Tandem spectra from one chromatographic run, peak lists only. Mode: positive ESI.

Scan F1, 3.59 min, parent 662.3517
|MZ|norm. int.|
|:---|:---|
|129.1028|16|
|182.1289|23|
|183.1128|25|
|200.1391|27|
|210.1253|9|
|211.1090|12|
|228.1344|36|
|240.1372|7|
|267.1452|32|
|268.1306|17|
|279.1340|100|
|280.1363|18|
|285.1565|71|
|286.1569|14|
|338.2190|24|
|339.2048|37|
|356.2291|24|
|366.2129|42|
|384.2235|56|
|385.2333|12|
|644.3290|9|
|662.3575|10|

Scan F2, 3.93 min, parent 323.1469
|MZ|norm. int.|
|:---|:---|
|83.0872|2|
|97.0676|2|
|108.0803|12|
|122.0600|3|
|123.0802|4|
|125.0614|2|
|126.0901|6|
|133.0686|2|
|136.0758|46|
|137.0791|5|
|145.0764|2|
|164.0708|100|
|165.0749|6|
|182.0811|15|
|183.0851|4|
|196.0969|15|
|197.1004|2|
|231.1155|2|
|233.1652|2|
|263.1260|2|
|321.1647|2|
|323.1467|6|

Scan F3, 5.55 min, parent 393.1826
|MZ|norm. int.|
|:---|:---|
|107.0481|3|
|123.0806|3|
|139.0060|3|
|163.0726|3|
|196.0809|6|
|212.1088|3|
|227.1209|4|
|229.1334|10|
|258.1427|3|
|271.1216|4|
|273.1311|4|
|288.1468|14|
|289.1492|7|
|291.1536|3|
|305.1311|3|
|317.1649|9|
|319.1430|9|
|333.1588|9|
|334.1635|4|
|335.1762|8|
|365.1862|7|
|393.1815|100|

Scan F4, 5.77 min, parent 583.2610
|MZ|norm. int.|
|:---|:---|
|123.0413|11|
|123.0808|16|
|181.0863|7|
|197.0782|9|
|207.1002|9|
|209.0791|17|
|211.0975|7|
|237.1076|7|
|251.1267|12|
|253.1316|8|
|267.1173|9|
|283.1140|8|
|295.1501|11|
|297.1231|100|
|298.1282|23|
|299.1379|7|
|311.1456|9|
|323.1470|8|
|325.1639|9|
|337.1606|9|
|558.0142|15|
|583.2546|68|

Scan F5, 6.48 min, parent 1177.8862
|MZ|norm. int.|
|:---|:---|
|339.2695|6|
|340.2725|2|
|357.2797|100|
|358.2830|26|
|359.2861|4|
|375.2901|17|
|376.2935|4|
|393.3005|2|
|767.5810|3|
|768.5856|1|
|785.5923|13|
|786.5963|7|
|787.6005|2|

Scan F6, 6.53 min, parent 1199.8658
|MZ|norm. int.|
|:---|:---|
|123.0793|1|
|357.2766|2|
|413.2673|6|
|414.2694|1|
|415.2824|100|
|416.2856|27|
|417.2879|4|
|433.2946|4|
|434.3002|1|
|622.0291|1|
|807.5746|17|
|808.5750|10|
|809.5737|3|

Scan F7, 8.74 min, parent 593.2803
|MZ|norm. int.|
|:---|:---|
|97.0645|9|
|99.0442|9|
|123.0417|10|
|123.0804|12|
|177.0878|7|
|181.0830|10|
|183.0621|7|
|193.0840|7|
|195.1017|7|
|197.0791|8|
|209.0802|8|
|223.0915|7|
|237.1071|8|
|255.1198|15|
|293.1357|7|
|295.1137|11|
|307.1510|7|
|323.1516|7|
|329.1588|12|
|533.2585|13|
|534.2617|7|
|593.2791|100|

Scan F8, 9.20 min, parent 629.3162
|MZ|norm. int.|
|:---|:---|
|123.0418|77|
|137.0576|56|
|179.0687|40|
|179.1046|30|
|181.0831|68|
|193.0836|30|
|195.1012|53|
|197.0777|61|
|209.0784|51|
|211.0942|30|
|237.1107|32|
|251.1262|29|
|253.1033|33|
|255.1220|46|
|267.1233|41|
|311.1453|35|
|313.1613|47|
|323.1480|34|
|325.1618|48|
|329.1554|100|
|341.1568|51|
|385.1798|32|

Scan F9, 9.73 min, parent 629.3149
|MZ|norm. int.|
|:---|:---|
|123.0422|61|
|137.0589|47|
|139.0741|23|
|179.0673|23|
|181.0846|53|
|183.0641|25|
|193.0852|22|
|195.0988|34|
|197.0799|53|
|209.0789|48|
|211.0958|24|
|223.0944|32|
|237.1109|23|
|255.1189|50|
|267.1197|21|
|295.1518|26|
|311.1471|37|
|313.1622|32|
|323.1483|34|
|325.1627|35|
|329.1571|100|
|341.1571|40|

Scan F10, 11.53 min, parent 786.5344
|MZ|norm. int.|
|:---|:---|
|122.0965|4|
|123.0418|6|
|123.0799|8|
|124.0873|100|
|125.0901|6|
|181.0835|4|
|209.0771|4|
|237.1093|4|
|255.1220|8|
|387.2003|5|
|425.2184|4|
|439.2077|6|
|495.2682|32|
|496.2696|12|
|551.3288|46|
|552.3303|16|
|553.3369|4|
|607.3917|49|
|608.3942|22|
|663.4540|38|
|664.4559|18|
|665.4617|6|

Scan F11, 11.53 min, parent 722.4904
|MZ|norm. int.|
|:---|:---|
|97.0649|3|
|123.0416|3|
|123.0822|4|
|329.1607|3|
|363.1790|3|
|383.1414|3|
|439.2043|15|
|440.2098|4|
|495.2661|86|
|496.2692|32|
|497.2694|5|
|551.3295|100|
|552.3326|39|
|553.3347|7|
|607.3914|87|
|608.3945|39|
|609.3927|7|
|663.4540|60|
|664.4575|25|
|665.4566|6|
|685.4359|16|
|686.4393|4|

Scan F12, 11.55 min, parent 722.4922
|MZ|norm. int.|
|:---|:---|
|97.0651|2|
|113.0594|2|
|123.0810|3|
|223.0953|2|
|383.1433|3|
|387.1971|2|
|439.2038|18|
|440.2112|6|
|495.2659|90|
|496.2699|32|
|497.2731|5|
|551.3286|100|
|552.3329|39|
|553.3356|8|
|607.3911|91|
|608.3943|37|
|609.3970|8|
|663.4543|58|
|664.4580|29|
|665.4617|6|
|685.4388|16|
|686.4390|4|

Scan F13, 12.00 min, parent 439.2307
|MZ|norm. int.|
|:---|:---|
|97.0665|12|
|121.0622|19|
|123.0416|31|
|123.0801|32|
|124.0878|100|
|125.0887|14|
|137.0981|11|
|163.0761|16|
|177.0907|20|
|179.0692|13|
|179.1045|14|
|181.0826|18|
|183.0638|21|
|195.0996|22|
|209.0777|12|
|235.1328|12|
|237.1074|26|
|251.1281|13|
|267.1215|17|
|307.1522|12|
|437.2227|22|
|439.2289|25|

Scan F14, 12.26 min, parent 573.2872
|MZ|norm. int.|
|:---|:---|
|123.0417|72|
|137.0581|45|
|165.0511|26|
|179.1058|25|
|181.0842|65|
|183.0627|25|
|195.0999|39|
|197.0782|61|
|211.0946|20|
|237.1101|42|
|251.1274|23|
|253.1412|27|
|255.1206|59|
|271.1165|23|
|283.1143|19|
|295.1531|21|
|309.1660|18|
|311.1446|24|
|313.1644|48|
|325.1602|18|
|329.1578|100|
|571.3067|18|

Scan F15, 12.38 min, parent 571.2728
|MZ|norm. int.|
|:---|:---|
|123.0424|91|
|137.0580|51|
|179.0696|27|
|181.0840|88|
|183.0644|39|
|195.1008|30|
|197.0788|47|
|209.0789|44|
|221.1151|22|
|223.0939|33|
|235.1334|28|
|237.1096|54|
|253.1064|28|
|255.1219|72|
|267.1222|37|
|283.1166|23|
|295.1531|32|
|311.1476|51|
|313.1636|41|
|323.1476|23|
|329.1570|100|
|569.2915|34|

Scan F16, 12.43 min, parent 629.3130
|MZ|norm. int.|
|:---|:---|
|123.0422|52|
|137.0580|26|
|181.0840|35|
|193.0838|18|
|195.0998|24|
|197.0788|42|
|209.0777|34|
|223.0934|22|
|237.1101|29|
|251.1264|19|
|255.1212|30|
|267.1193|21|
|295.1512|23|
|309.1678|18|
|311.1459|32|
|313.1627|57|
|323.1483|23|
|325.1610|38|
|329.1572|100|
|341.1572|30|
|369.1860|19|
|629.3159|19|

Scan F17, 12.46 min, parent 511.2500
|MZ|norm. int.|
|:---|:---|
|123.0412|100|
|137.0581|32|
|179.0685|42|
|181.0827|53|
|191.0687|25|
|193.0839|35|
|195.1001|29|
|197.0797|42|
|209.0793|60|
|223.0934|46|
|235.1317|29|
|237.1103|38|
|251.1261|37|
|253.1056|33|
|255.1203|26|
|265.1065|20|
|267.1205|45|
|279.1191|24|
|281.1379|28|
|283.1162|31|
|307.1530|21|
|509.2359|36|

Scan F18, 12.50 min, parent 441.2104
|MZ|norm. int.|
|:---|:---|
|121.0629|20|
|123.0418|100|
|163.0715|21|
|177.0883|25|
|179.0676|32|
|179.1033|34|
|181.0821|54|
|183.0645|40|
|193.0837|35|
|195.0995|30|
|197.0776|40|
|209.0788|55|
|221.1195|19|
|223.0947|50|
|235.1299|22|
|237.1105|47|
|237.1465|23|
|255.1208|60|
|267.1189|24|
|295.1513|24|
|311.1480|30|
|439.2282|20|

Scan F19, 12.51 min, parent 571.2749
|MZ|norm. int.|
|:---|:---|
|123.0419|100|
|137.0580|71|
|164.0797|31|
|179.0681|30|
|181.0848|79|
|183.0620|48|
|193.0833|47|
|195.1002|71|
|197.0787|65|
|209.0777|63|
|211.0952|32|
|221.1166|40|
|237.1098|59|
|251.1270|41|
|253.1420|38|
|255.1210|69|
|267.1205|45|
|311.1487|42|
|313.1638|57|
|323.1494|29|
|325.1606|43|
|329.1579|82|

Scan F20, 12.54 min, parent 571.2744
|MZ|norm. int.|
|:---|:---|
|123.0422|100|
|137.0583|44|
|181.0842|55|
|183.0631|35|
|195.1003|30|
|197.0781|28|
|209.0795|42|
|211.0938|20|
|223.0926|26|
|235.1280|23|
|237.1073|22|
|253.1062|32|
|255.1200|47|
|267.1214|48|
|295.1543|28|
|309.1705|22|
|311.1463|24|
|313.1619|32|
|323.1453|21|
|329.1562|81|
|341.1615|25|
|569.2981|21|

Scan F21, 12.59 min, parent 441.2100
|MZ|norm. int.|
|:---|:---|
|121.0622|26|
|123.0419|100|
|137.0573|55|
|177.0892|31|
|179.0683|25|
|181.0849|31|
|183.0632|49|
|193.0845|26|
|195.0992|36|
|197.0773|29|
|207.0998|23|
|209.0788|50|
|223.0952|28|
|235.1327|31|
|237.1115|63|
|237.1469|28|
|251.1248|31|
|255.1225|64|
|267.1209|34|
|295.1518|33|
|311.1466|26|
|439.2304|27|

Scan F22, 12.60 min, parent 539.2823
|MZ|norm. int.|
|:---|:---|
|123.0424|100|
|137.0583|38|
|177.0883|28|
|179.0692|29|
|181.0829|69|
|193.0836|38|
|195.0992|54|
|197.0798|34|
|209.0786|54|
|221.1159|26|
|223.0950|30|
|235.1308|27|
|237.1100|48|
|251.1264|41|
|267.1218|29|
|277.1397|36|
|279.1210|32|
|281.1357|27|
|295.1521|44|
|323.1463|31|
|537.2620|40|
|539.2838|39|

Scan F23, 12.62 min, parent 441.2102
|MZ|norm. int.|
|:---|:---|
|121.0629|32|
|123.0414|100|
|137.0564|60|
|163.0732|30|
|165.0542|27|
|177.0886|37|
|179.0681|44|
|181.0849|47|
|183.0634|33|
|193.0829|53|
|195.1008|44|
|197.0784|64|
|209.0793|67|
|221.1168|29|
|223.0948|31|
|235.1309|38|
|237.1101|91|
|251.0938|26|
|251.1255|35|
|253.1071|28|
|255.1193|67|
|267.1205|32|

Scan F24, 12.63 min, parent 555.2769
|MZ|norm. int.|
|:---|:---|
|123.0418|100|
|137.0579|42|
|181.0847|62|
|193.0836|32|
|195.0992|44|
|197.0773|34|
|209.0787|45|
|221.1159|25|
|235.1317|24|
|237.1102|45|
|251.0880|24|
|251.1259|37|
|253.1049|24|
|255.1194|39|
|267.1215|37|
|295.1516|32|
|309.1329|27|
|311.1463|24|
|313.1635|38|
|329.1593|27|
|553.2977|29|
|555.2755|33|

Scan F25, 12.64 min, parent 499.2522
|MZ|norm. int.|
|:---|:---|
|121.0630|32|
|123.0417|100|
|137.0557|46|
|177.0890|30|
|179.0686|29|
|181.0830|63|
|193.0831|27|
|195.0989|49|
|197.0784|48|
|209.0779|33|
|223.0959|40|
|235.1301|29|
|237.1104|36|
|251.1238|42|
|253.1057|24|
|255.1214|53|
|267.1206|24|
|283.1144|23|
|295.1510|28|
|497.2317|25|
|497.2700|22|
|499.2526|29|

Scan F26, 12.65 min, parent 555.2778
|MZ|norm. int.|
|:---|:---|
|123.0424|100|
|137.0568|49|
|179.0677|27|
|181.0845|50|
|183.0615|34|
|193.0827|25|
|195.0983|33|
|197.0788|36|
|207.0992|22|
|209.0793|50|
|223.0945|41|
|235.1314|28|
|237.1095|44|
|239.0905|31|
|251.1255|30|
|253.1037|36|
|255.1205|47|
|267.1243|29|
|295.1142|30|
|295.1526|37|
|311.1479|33|
|313.1624|29|

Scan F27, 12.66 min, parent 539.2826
|MZ|norm. int.|
|:---|:---|
|123.0422|100|
|137.0571|48|
|179.1047|32|
|181.0832|50|
|193.0830|28|
|195.0981|30|
|197.0785|33|
|221.0756|29|
|223.0939|41|
|235.1332|30|
|237.1085|61|
|251.1264|41|
|265.1031|41|
|267.1198|40|
|277.1411|41|
|279.1190|31|
|282.2783|37|
|293.1360|45|
|295.1521|36|
|537.2590|31|
|537.2972|28|
|539.2851|50|

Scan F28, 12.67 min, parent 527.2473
|MZ|norm. int.|
|:---|:---|
|123.0423|100|
|137.0576|38|
|163.0746|28|
|165.0531|25|
|179.0686|26|
|181.0847|86|
|193.0828|37|
|195.0992|47|
|197.0802|38|
|207.1007|30|
|209.0787|82|
|211.0950|29|
|221.1151|33|
|223.0943|49|
|237.1099|56|
|255.1185|34|
|267.1219|62|
|279.1207|25|
|283.1154|34|
|295.1535|27|
|329.1588|24|
|525.2880|27|

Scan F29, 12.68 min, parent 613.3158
|MZ|norm. int.|
|:---|:---|
|123.0426|90|
|137.0575|54|
|179.0684|32|
|181.0843|87|
|193.0834|33|
|195.0998|48|
|197.0793|62|
|209.0787|53|
|237.1085|49|
|253.1030|39|
|255.1208|81|
|267.1216|42|
|295.1520|33|
|309.1320|43|
|309.1640|50|
|311.1456|59|
|313.1644|57|
|323.1498|31|
|325.1614|31|
|329.1588|100|
|341.1552|43|
|613.3155|34|

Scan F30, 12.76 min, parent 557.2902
|MZ|norm. int.|
|:---|:---|
|123.0422|100|
|137.0576|63|
|181.0845|83|
|183.0639|27|
|195.1000|64|
|197.0782|51|
|209.0793|53|
|211.0926|39|
|221.1149|27|
|223.0945|49|
|237.1115|46|
|251.1256|26|
|253.1050|35|
|253.1408|27|
|255.1203|52|
|295.1154|35|
|295.1507|44|
|311.1470|44|
|313.1631|48|
|329.1570|29|
|555.2802|27|
|557.2914|46|

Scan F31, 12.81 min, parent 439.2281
|MZ|norm. int.|
|:---|:---|
|121.0629|34|
|123.0412|100|
|137.0591|18|
|177.0888|18|
|179.0681|31|
|179.1034|31|
|181.0838|41|
|193.0827|45|
|195.0985|27|
|197.0812|24|
|207.0999|26|
|209.0787|55|
|223.0947|38|
|235.1299|35|
|237.1096|39|
|251.1250|47|
|267.1194|28|
|277.1393|18|
|293.1357|18|
|309.1289|22|
|437.2124|44|
|439.2309|42|

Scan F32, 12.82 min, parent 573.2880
|MZ|norm. int.|
|:---|:---|
|123.0427|87|
|137.0587|31|
|139.0730|21|
|179.0666|23|
|179.1065|20|
|181.0836|69|
|183.0617|31|
|193.0838|26|
|195.0994|46|
|197.0791|56|
|223.0936|21|
|237.1104|40|
|251.1250|22|
|253.1043|22|
|255.1192|55|
|267.1194|26|
|269.1391|20|
|295.1535|26|
|311.1480|24|
|313.1627|38|
|329.1573|100|
|571.4692|20|

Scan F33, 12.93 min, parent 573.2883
|MZ|norm. int.|
|:---|:---|
|123.0424|74|
|137.0576|30|
|181.0842|56|
|183.0631|41|
|195.0998|37|
|197.0780|60|
|209.0792|25|
|211.0948|22|
|237.1100|42|
|251.1244|20|
|253.1050|20|
|255.1209|45|
|267.1214|37|
|269.1336|21|
|311.1455|28|
|313.1632|27|
|325.1618|19|
|329.1586|100|
|341.1558|19|
|571.2706|20|
|571.3051|22|
|573.2921|29|

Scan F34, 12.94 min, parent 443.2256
|MZ|norm. int.|
|:---|:---|
|123.0412|83|
|137.0583|51|
|163.0725|29|
|177.0883|30|
|179.0676|26|
|181.0844|82|
|183.0625|53|
|195.0986|39|
|197.0779|65|
|209.0784|67|
|211.0939|23|
|223.0940|29|
|235.1298|39|
|237.1107|57|
|237.1470|38|
|251.1244|39|
|255.1199|100|
|283.1166|30|
|295.1515|28|
|311.1498|28|
|441.2391|23|
|443.2232|62|

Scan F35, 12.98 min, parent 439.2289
|MZ|norm. int.|
|:---|:---|
|121.0622|25|
|123.0423|100|
|137.0579|52|
|163.0736|29|
|177.0889|39|
|179.0685|48|
|181.0850|66|
|183.0601|26|
|193.0836|42|
|195.0990|48|
|197.0797|31|
|209.0797|88|
|223.0956|28|
|235.1329|38|
|237.1110|82|
|249.1090|31|
|255.1213|29|
|267.1220|53|
|307.1536|35|
|437.2125|44|
|437.2467|34|
|439.2304|62|

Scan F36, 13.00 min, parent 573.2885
|MZ|norm. int.|
|:---|:---|
|123.0415|100|
|137.0571|39|
|181.0836|74|
|183.0634|26|
|195.0986|35|
|197.0794|43|
|209.0780|36|
|211.0948|25|
|223.0953|30|
|235.1317|22|
|237.1091|32|
|251.1257|24|
|253.1053|25|
|253.1410|24|
|255.1205|67|
|269.1373|21|
|295.1517|19|
|311.1448|36|
|313.1611|32|
|329.1574|81|
|571.4741|22|
|573.2944|28|

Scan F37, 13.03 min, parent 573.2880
|MZ|norm. int.|
|:---|:---|
|123.0423|76|
|137.0589|39|
|179.0689|26|
|181.0843|74|
|193.0845|23|
|195.0995|40|
|197.0791|55|
|209.0787|44|
|223.0938|26|
|235.1308|26|
|237.1088|40|
|253.1058|31|
|255.1229|62|
|267.1213|25|
|269.1346|25|
|283.1163|24|
|295.1516|27|
|313.1620|25|
|325.1608|27|
|329.1573|100|
|571.3052|23|
|571.5069|23|

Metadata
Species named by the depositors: Homo sapiens
Mass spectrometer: maXis
Run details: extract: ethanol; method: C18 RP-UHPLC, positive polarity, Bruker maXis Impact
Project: CIAO C18-LC-MS/MS Positive Polarity
